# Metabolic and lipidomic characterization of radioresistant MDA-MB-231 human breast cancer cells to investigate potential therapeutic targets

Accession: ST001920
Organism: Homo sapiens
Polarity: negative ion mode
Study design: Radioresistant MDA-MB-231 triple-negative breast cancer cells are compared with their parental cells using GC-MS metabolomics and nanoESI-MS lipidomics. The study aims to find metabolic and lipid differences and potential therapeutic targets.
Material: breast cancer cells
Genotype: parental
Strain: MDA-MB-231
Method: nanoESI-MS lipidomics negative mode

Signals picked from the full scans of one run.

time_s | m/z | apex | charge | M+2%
85 | 746.7 | 2.0e3 | - | -
85 | 593.3 | 3.6e3 | - | -
85 | 862.7 | 3.5e3 | - | -
85 | 632.1 | 3.4e3 | - | -
85 | 551.2 | 3.3e3 | - | -
85 | 630.5 | 2.8e3 | - | -
85 | 774.0 | 2.1e3 | - | -
85 | 1011.7 | 2.2e3 | - | -
85 | 1012.2 | 2.1e3 | - | -
85 | 1095.7 | 2.0e3 | - | -
85 | 582.7 | 4.9e3 | - | -
85 | 580.2 | 4.2e3 | - | -
85 | 579.0 | 3.0e3 | - | -
85 | 832.6 | 2.9e3 | - | -
85 | 775.6 | 2.8e3 | - | -
85 | 792.4 | 2.6e3 | - | -
85 | 642.2 | 2.3e3 | - | -
85 | 1013.6 | 2.2e3 | - | -
85 | 865.6 | 2.2e3 | 1 | -
85 | 808.9 | 5.0e3 | - | -
85 | 836.5 | 4.5e3 | - | -
85 | 612.9 | 3.8e3 | - | -
85 | 579.0 | 3.7e3 | - | -
85 | 1066.9 | 2.6e3 | - | -
85 | 635.1 | 2.4e3 | - | -
85 | 569.5 | 2.3e3 | - | -
85 | 844.6 | 2.3e3 | - | -
85 | 745.6 | 2.2e3 | - | -
85 | 1069.8 | 2.2e3 | - | -
85 | 1038.5 | 2.1e3 | - | -
85 | 1029.1 | 2.0e3 | - | -
85 | 598.1 | 3.5e3 | - | -
85 | 832.3 | 2.8e3 | - | -
85 | 576.7 | 2.2e3 | - | -
85 | 638.1 | 2.2e3 | - | -
85 | 575.0 | 2.1e3 | - | -
85 | 549.4 | 2.1e3 | - | -
85 | 1087.4 | 2.0e3 | - | -
85 | 552.2 | 4.3e3 | - | -
85 | 1040.9 | 3.0e3 | - | -
85 | 1028.5 | 2.2e3 | - | -
85 | 634.6 | 2.1e3 | - | -
85 | 554.3 | 2.0e3 | - | -
85 | 761.3 | 5.4e3 | - | -
85 | 808.2 | 5.2e3 | 1 | -
85 | 508.4 | 3.1e3 | - | -
85 | 596.8 | 3.0e3 | - | -
85 | 821.5 | 2.9e3 | - | -
85 | 581.1 | 2.9e3 | - | -
85 | 579.6 | 2.6e3 | - | -
85 | 556.4 | 2.5e3 | - | -
85 | 620.4 | 2.5e3 | - | -
85 | 625.3 | 2.4e3 | - | -
85 | 777.5 | 2.3e3 | - | -
85 | 860.6 | 2.2e3 | - | -
85 | 1068.7 | 2.1e3 | - | -
85 | 845.5 | 2.0e3 | - | -
86 | 748.6 | 5.3e3 | 1 | -
86 | 784.4 | 4.3e3 | - | -
86 | 774.5 | 3.4e3 | - | -
86 | 618.1 | 3.3e3 | 1 | -
86 | 1080.3 | 2.3e3 | - | -
86 | 506.9 | 2.1e3 | - | -
86 | 655.8 | 2.1e3 | - | -
86 | 538.8 | 4.2e3 | - | -
86 | 1064.8 | 2.8e3 | - | -
86 | 859.7 | 2.5e3 | - | -
86 | 773.7 | 2.4e3 | - | -
86 | 600.9 | 2.4e3 | - | -
86 | 641.1 | 2.3e3 | - | -
86 | 1070.8 | 2.3e3 | 1 | -
86 | 1062.1 | 2.3e3 | - | -
86 | 621.9 | 2.2e3 | - | -
86 | 1029.7 | 2.2e3 | - | -
86 | 1012.8 | 2.1e3 | - | -
86 | 723.5 | 2.0e3 | - | -
86 | 558.0 | 4.0e3 | - | -
86 | 588.0 | 3.7e3 | - | -
86 | 591.2 | 3.4e3 | - | -
86 | 835.2 | 3.0e3 | - | -
86 | 622.3 | 2.3e3 | - | -
86 | 1065.4 | 2.2e3 | - | -
86 | 483.2 | 2.1e3 | - | -
86 | 812.2 | 2.0e3 | - | -
86 | 567.9 | 4.8e3 | - | -
86 | 579.3 | 2.9e3 | - | -
86 | 831.3 | 2.7e3 | - | -
86 | 889.4 | 2.5e3 | - | -
86 | 549.6 | 2.5e3 | - | -
86 | 567.6 | 2.4e3 | - | -
86 | 1089.6 | 2.2e3 | 1 | -
86 | 1086.3 | 2.2e3 | - | -
86 | 644.2 | 2.0e3 | - | -
86 | 608.2 | 5.3e3 | - | -
86 | 836.6 | 4.8e3 | - | -
86 | 613.1 | 3.9e3 | - | -
86 | 590.4 | 3.7e3 | - | -
86 | 784.5 | 3.5e3 | - | -
86 | 632.7 | 3.5e3 | - | -
86 | 834.5 | 3.3e3 | - | -
